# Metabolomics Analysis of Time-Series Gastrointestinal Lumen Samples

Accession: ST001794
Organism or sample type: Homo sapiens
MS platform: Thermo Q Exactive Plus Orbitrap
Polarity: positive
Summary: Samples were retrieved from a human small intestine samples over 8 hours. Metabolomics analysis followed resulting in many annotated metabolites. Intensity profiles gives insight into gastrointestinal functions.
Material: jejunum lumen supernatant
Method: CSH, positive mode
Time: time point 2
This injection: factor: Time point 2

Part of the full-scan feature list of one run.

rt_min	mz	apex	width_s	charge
11.63	152.1439	1.0e5	5	-
11.63	198.9575	1.0e5	6	-
11.63	416.3752	9.2e4	3	-
11.64	321.2608	1.4e5	5	-
11.64	227.9560	1.3e5	4	-
11.64	217.0988	1.1e5	5	-
11.64	614.8214	1.1e5	2	-
11.64	234.1162	9.4e4	6	-
11.64	379.9180	9.4e4	19	-
11.65	334.2365	1.8e5	14	-
11.65	490.8715	1.4e5	9	-
11.65	880.8332	1.3e5	2	-
11.65	360.3251	1.2e5	3	-
11.66	227.2073	1.8e5	13	-
11.66	198.1972	1.4e5	8	-
11.66	140.9978	1.2e5	8	-
11.66	702.8657	1.7e5	12	-
11.66	802.8132	1.0e5	14	-
11.67	214.0598	1.1e5	5	-
11.68	886.7913	9.9e4	3	-
11.68	187.1269	8.9e4	9	-
11.69	804.5489	1.9e5	13	-
11.69	196.1808	1.7e5	6	-
11.69	215.1058	1.4e5	10	-
11.69	214.1168	1.4e5	9	-
11.69	128.9539	9.3e4	4	-
11.69	372.0478	1.0e5	10	-
11.69	854.8297	8.8e4	6	-
11.70	352.8989	4.8e5	261	-
11.70	598.8502	3.1e5	174	-
11.70	478.8451	1.9e5	4	-
11.70	624.8508	1.1e5	2	-
11.70	140.9978	9.8e4	3	-
11.70	186.0541	8.1e4	6	-
11.71	173.0791	2.1e5	13	-
11.71	354.8959	1.9e5	8	-
11.71	480.8425	1.1e5	6	-
11.71	718.8546	1.0e5	4	-
11.71	388.3433	9.5e4	10	-
11.72	142.0043	4.1e5	9	-
11.72	214.1095	3.8e5	16	-
11.72	692.8373	2.2e5	22	-
11.72	196.1596	1.4e5	8	-
11.72	238.0684	1.1e5	3	-
11.73	268.2280	1.3e5	3	-
11.73	157.0840	9.8e4	6	-
11.74	214.1131	2.0e5	3	-
11.75	1119.9333	2.0e5	4	1
11.75	422.3280	1.6e5	6	-
11.75	341.3177	1.5e5	4	-
11.75	447.9055	1.3e5	4	-
11.75	257.1691	1.0e5	19	-
11.75	462.8749	1.0e5	4	-
11.76	450.3594	2.7e5	55	1
11.76	130.1624	1.8e5	3	-
11.76	210.0591	1.6e5	7	-
11.76	243.9425	1.4e5	6	-
11.76	215.1514	1.0e5	10	-
11.76	158.0638	1.0e5	9	-
11.76	199.1829	9.6e4	10	-
11.76	228.2333	1.1e5	10	-
11.76	130.1538	7.8e4	4	-
11.77	213.2286	2.0e5	3	-
11.77	214.9576	1.8e5	5	-
11.77	194.1182	1.4e5	4	-
11.77	170.1181	1.2e5	3	-
11.78	218.9206	2.8e5	224	-
11.78	198.9574	1.2e5	3	-
11.78	196.1194	1.1e5	2	-
11.78	472.4377	1.0e5	5	-
11.78	458.4218	1.3e5	4	-
11.78	284.2787	1.3e5	3	-
11.78	506.4224	1.1e5	5	-
11.79	397.3803	3.5e5	8	-
11.79	391.2561	1.8e5	3	-
11.79	350.2553	1.5e5	16	-
11.79	401.3753	1.4e5	2	-
11.80	371.3170	4.0e5	45	-
11.80	291.2441	2.4e5	6	-
11.80	301.2902	1.9e5	3	-
11.80	384.3683	1.9e5	3	-
11.80	737.6971	1.9e5	4	-
11.80	131.1655	9.6e4	3	-
11.81	159.1174	2.6e5	2	-
11.81	159.5883	9.1e4	5	-
11.81	443.4221	8.0e4	2	-
11.82	247.2431	4.5e5	3	-
11.82	145.1016	2.7e5	4	-
11.82	163.1487	2.1e5	3	-
11.82	252.2330	9.3e4	30	-
11.82	133.1016	4.5e5	4	-
11.82	181.4272	4.5e5	4	-
11.82	233.2273	4.5e5	5	-
11.82	725.6271	3.8e5	4	-
11.82	236.1684	3.8e5	5	-
11.82	205.1958	3.5e5	3	-
11.82	313.2899	3.4e5	4	-
11.82	201.1643	3.1e5	4	-
11.82	159.1531	3.0e5	4	-
11.82	159.0416	2.5e5	4	-
11.82	357.8346	2.4e5	4	2
11.82	245.2274	2.3e5	4	-
11.82	725.0634	2.0e5	4	-
11.82	358.0975	1.9e5	4	-
11.82	232.1149	1.6e5	23	-
11.82	261.2588	1.3e5	3	-
11.82	181.6735	1.3e5	4	-
11.82	159.6998	1.1e5	6	-
11.82	193.1958	1.0e5	4	-
11.83	358.0847	3.2e5	4	-
11.83	357.8464	1.4e5	3	-
11.83	241.1957	1.2e5	3	-
11.83	199.1821	1.1e5	9	-
11.85	285.2586	3.3e5	4	-
11.85	738.7117	2.5e5	5	-
11.85	148.1207	1.1e5	4	-
11.85	751.7116	4.8e5	6	-
11.85	162.1363	3.3e5	4	-
11.85	750.7147	3.0e5	3	-
11.86	796.7849	2.9e5	6	-
11.86	810.7994	2.1e5	5	-
11.86	197.1682	1.2e5	18	-
11.86	228.2333	1.0e5	9	-
11.87	304.1768	4.8e5	2	-
11.87	448.3520	1.7e5	3	-
11.87	130.1618	1.7e5	3	-
11.88	121.0288	1.6e5	3	-
11.88	280.1636	1.4e5	1	-
11.88	750.5610	8.1e4	4	-
11.89	214.0712	4.5e5	14	-
11.89	259.1484	3.4e5	47	-
11.89	157.9909	7.4e4	29	-
11.90	214.1128	2.3e5	10	-
11.90	498.9028	2.3e5	11	-
11.91	288.9231	2.3e5	8	-
11.91	556.8620	2.1e5	13	-
11.91	702.8650	1.4e5	3	-
11.92	608.8790	3.7e5	13	-
11.92	214.0679	2.0e5	7	-
11.92	532.8592	1.1e5	3	-
11.93	198.1774	2.6e5	7	-
11.93	213.2284	2.1e5	2	-
11.93	676.8665	1.7e5	4	-
11.93	743.6702	1.2e5	3	-
11.93	220.9350	1.1e5	10	-
11.93	744.8537	1.0e5	4	-
11.94	318.2417	2.9e5	16	-
11.94	692.8367	2.0e5	5	-
11.94	624.8492	1.6e5	2	-
11.94	161.0267	1.2e5	3	-
11.94	356.9106	1.4e5	6	-
11.94	158.0637	1.0e5	9	-
11.94	718.8541	1.0e5	4	-
11.95	187.0582	2.0e5	10	-
11.95	215.1508	1.1e5	9	-
11.96	321.2606	1.3e5	3	-
11.96	196.1598	1.7e5	6	-
11.96	130.1539	1.2e5	7	-
11.96	234.1161	1.1e5	3	-
11.96	378.2994	1.1e5	4	-
11.97	803.5458	1.4e5	5	-
11.97	458.4220	1.3e5	3	-
11.98	429.2416	3.9e5	10	1
11.98	180.1025	1.5e5	2	-
11.98	334.2364	1.4e5	5	-
11.98	158.0354	1.4e5	4	-
11.98	469.3306	1.1e5	15	-
11.98	600.8475	1.1e5	11	-
11.98	196.2203	8.9e4	18	-
11.99	151.0971	1.6e5	10	-
11.99	352.2471	1.4e5	4	-
11.99	416.3750	1.2e5	5	-
11.99	284.9945	1.2e5	6	-
11.99	734.8248	1.1e5	3	-
11.99	130.1871	9.3e4	10	-
11.99	490.8714	1.9e5	5	-
11.99	238.0686	1.3e5	7	-
11.99	187.1269	9.7e4	10	-
12.00	142.0043	4.4e5	9	-
12.00	196.1811	1.7e5	7	-
12.00	400.8289	1.0e5	5	-
12.01	472.4375	1.4e5	4	-
12.01	252.0467	1.2e5	11	-
12.01	431.9187	1.1e5	4	-
12.01	130.1617	2.8e5	7	-
12.01	548.8305	1.4e5	2	-
12.02	336.2521	3.0e5	24	-
12.02	438.3498	2.5e5	11	-
12.02	530.8623	2.3e5	18	-
12.02	752.7306	1.8e5	2	-
12.02	258.1507	1.4e5	4	-
12.02	173.0791	1.3e5	3	-
12.02	398.3840	1.2e5	11	-
12.02	450.3429	1.1e5	12	-
12.02	160.0317	9.3e4	10	-
12.03	198.1775	2.6e5	5	-
12.03	757.6859	2.0e5	2	1
12.03	158.0198	1.4e5	8	-
12.03	588.8211	1.4e5	4	-
12.03	214.1163	1.6e5	10	-
12.03	666.8369	1.3e5	3	-
12.04	142.9967	3.4e5	43	-
12.04	214.0645	1.8e5	14	-
12.04	196.1194	1.1e5	12	-
12.05	215.1058	1.6e5	15	-
12.06	381.2994	1.6e5	4	-
12.06	199.1818	1.1e5	21	-
12.07	462.8751	1.2e5	3	-
12.07	142.1232	1.1e5	10	-
12.08	214.1094	4.1e5	12	-
12.08	214.1441	3.9e5	3	-
12.08	160.0149	1.8e5	4	-
12.08	199.1835	9.0e4	20	-
12.08	760.8276	2.0e5	3	-
12.08	196.1591	1.6e5	4	-
12.08	140.9978	1.2e5	7	-
12.09	149.0603	1.0e5	6	-
12.09	198.2359	1.0e5	2	-
12.09	214.0593	8.6e4	6	-
12.10	750.7952	1.0e5	6	-
12.11	142.1596	1.6e5	4	-
12.11	538.8012	1.2e5	4	-
12.12	451.3628	1.7e5	3	-
12.12	419.3168	1.0e5	6	-
12.12	366.3744	2.5e5	11	-
12.12	764.5771	1.8e5	2	-
12.12	422.3279	1.7e5	6	-
12.12	228.1969	1.5e5	3	-
12.12	198.9574	1.4e5	7	-
12.12	359.3283	1.2e5	5	-
12.12	187.1269	1.1e5	3	-
12.12	391.3090	1.0e5	6	-
12.13	258.1282	1.3e5	3	-
12.13	362.0189	1.1e5	8	-
12.13	520.4378	1.1e5	7	-
12.14	210.0591	1.8e5	3	-
12.14	228.2333	1.2e5	5	-
12.15	341.3178	1.2e5	21	-
12.15	314.2702	1.1e5	4	-
12.15	130.1536	1.1e5	6	-
12.16	237.0768	2.0e5	15	-
12.16	480.8423	1.8e5	4	-
12.16	425.4480	1.3e5	6	-
12.16	164.1370	1.1e5	3	-
12.16	197.1682	9.5e4	14	-
12.17	343.3332	2.1e5	17	-
12.17	209.0816	1.6e5	3	-
12.17	356.3170	1.2e5	16	-
12.17	214.1164	1.8e5	3	-
12.17	201.0591	1.2e5	3	-
12.18	291.2442	2.3e5	34	-
12.18	391.3157	2.0e5	11	-
12.18	468.8166	1.4e5	6	-
12.18	400.8289	1.4e5	7	-
12.18	470.8135	1.1e5	5	-
12.19	298.2751	3.9e5	54	-
12.19	342.8700	2.4e5	32	-
12.20	419.3170	1.4e5	3	-
12.20	354.3129	1.2e5	6	-
12.20	172.1339	1.6e5	4	-
12.20	437.3308	8.7e4	3	-
12.21	170.1182	1.7e5	8	-
12.21	157.9913	1.2e5	7	-
12.23	214.1130	2.0e5	11	-
12.23	252.2331	1.7e5	2	-
12.23	284.2960	1.2e5	3	-
12.23	208.8920	1.2e5	30	-
12.23	197.1789	7.8e4	5	-
12.23	130.1617	3.1e5	3	-
12.24	158.1909	2.7e5	37	-
12.24	302.1989	1.3e5	6	-
12.24	342.3125	1.2e5	11	-
12.24	402.8260	1.2e5	18	-
12.24	160.0317	1.2e5	8	-
12.25	400.3995	1.3e5	3	-
12.25	158.0198	1.7e5	7	-
12.25	214.0644	1.6e5	6	-
12.25	256.0472	1.6e5	4	-
12.25	371.3645	1.6e5	4	-
12.26	294.2440	3.2e5	49	-
12.26	209.2020	3.0e5	36	-
12.26	214.0679	2.7e5	9	-
12.26	481.4000	2.1e5	12	-
12.26	391.2561	2.0e5	31	-
12.26	398.3838	2.0e5	6	-
12.26	506.4222	1.9e5	4	-
12.26	372.3208	1.7e5	2	-
12.26	549.4734	1.7e5	4	-
12.26	443.4223	1.6e5	4	-
12.26	310.2390	1.6e5	5	-
12.26	268.2281	1.5e5	10	-
12.28	220.0517	1.8e5	4	-
12.28	462.8747	1.2e5	8	-
12.28	217.0980	1.2e5	6	-
12.29	225.1968	2.7e5	47	-
12.29	130.1619	2.4e5	3	-
12.29	415.3910	1.8e5	9	-
12.29	206.8947	1.8e5	5	-
12.29	515.4258	1.7e5	6	-
12.29	257.1692	1.5e5	6	-
12.29	466.3817	1.4e5	2	-
12.29	142.1232	1.3e5	5	-
12.29	472.4378	1.2e5	11	-
12.29	534.4537	3.9e5	44	1
12.29	144.1752	3.4e5	50	-
12.29	548.4694	3.3e5	22	-
12.29	214.1095	3.2e5	9	-
12.29	354.8958	2.4e5	12	-
12.29	160.0150	2.3e5	4	-
12.29	480.8422	2.2e5	3	-
12.29	501.4101	2.0e5	8	-
12.29	448.3519	1.8e5	13	-
12.29	123.0992	1.8e5	35	-
12.29	520.4375	1.3e5	4	-
12.29	123.1018	1.2e5	34	-
12.29	215.1516	1.1e5	11	-
12.29	479.4151	8.0e4	6	-
12.30	278.2490	1.7e5	8	-
12.30	397.3440	1.2e5	10	-
12.30	170.0276	1.2e5	14	-
12.31	180.1025	1.7e5	5	-
12.31	287.1800	1.5e5	5	-
12.32	142.0043	4.6e5	5	-
12.32	159.0272	1.9e5	14	-
12.32	213.2285	1.8e5	10	-
12.32	344.8672	1.7e5	7	-
12.32	214.1201	1.7e5	4	-
12.33	254.2488	2.1e5	4	-
12.33	274.8822	1.5e5	3	-
12.33	422.3277	1.5e5	6	-
12.33	215.0362	1.2e5	23	-
12.33	487.3946	1.1e5	6	-
12.34	172.2066	4.5e5	50	-
12.34	283.2837	4.2e5	34	-
12.34	218.9206	4.1e5	50	-
12.34	297.2913	3.9e5	51	-
12.34	367.3374	3.0e5	1	-
12.34	401.3752	2.5e5	32	-
12.34	121.0288	1.9e5	2	-
12.34	490.8715	1.6e5	5	-
12.34	256.2643	1.6e5	7	-
12.34	590.8185	1.2e5	6	-
12.34	764.5765	1.2e5	4	-
12.34	536.8040	1.1e5	11	-
12.34	281.2681	3.2e5	38	-
12.34	413.3752	1.6e5	3	-
12.34	312.2545	1.5e5	8	-
12.34	191.0712	1.3e5	3	-
12.34	285.2911	1.3e5	9	-
12.36	399.3599	2.0e5	15	-
12.36	140.1268	1.4e5	4	-
12.36	122.0968	1.2e5	3	-
12.37	284.2787	1.1e5	7	-
12.37	161.0266	9.5e4	7	-
12.38	177.0221	1.3e5	15	-
12.38	201.0589	1.2e5	5	-
12.38	1101.0700	2.7e5	2	1
12.38	1072.0197	2.3e5	2	-
12.38	158.0352	1.5e5	8	-
12.39	399.3961	3.4e5	40	-
12.39	198.1775	3.0e5	36	-
12.40	218.0852	2.4e5	17	-
12.40	495.4159	1.5e5	5	-
12.41	450.3592	4.6e5	48	-
12.41	195.1865	3.7e5	37	-
12.41	458.4220	2.3e5	4	-
12.41	167.0347	2.2e5	25	-
12.41	388.3435	1.2e5	7	-
12.41	230.1019	1.2e5	8	-
12.41	339.3464	2.5e5	24	-
12.41	344.8672	1.5e5	4	-
12.42	214.1164	1.5e5	3	-
12.42	223.2175	1.4e5	4	-
12.42	400.3995	1.1e5	10	-
12.42	538.8010	1.1e5	5	-
12.42	274.8822	1.0e5	16	-
12.42	281.2600	8.8e4	9	-
12.43	156.1389	1.3e5	5	-
12.44	292.2278	1.5e5	5	-
12.44	196.1598	1.5e5	5	-
12.44	214.0611	1.1e5	8	-
12.44	157.9912	1.0e5	10	-
12.45	412.8549	2.4e5	13	-
12.45	140.9978	1.3e5	10	-
12.45	196.2209	1.1e5	17	-
12.46	214.9575	2.2e5	14	-
12.47	215.1058	1.5e5	11	-
12.47	549.4723	1.2e5	7	-
12.47	144.1389	1.2e5	5	-
12.47	214.1128	2.3e5	10	-
12.47	152.1440	1.3e5	7	-
12.48	598.8503	4.1e5	16	-
12.48	410.8576	3.5e5	38	-
12.48	425.4479	1.4e5	3	-
12.48	263.2381	1.4e5	4	-
12.48	279.2332	1.3e5	11	-
12.48	468.8163	1.3e5	5	-
12.48	130.1863	1.2e5	7	-
12.48	329.1057	9.7e4	16	-
12.49	141.1391	1.8e5	2	-
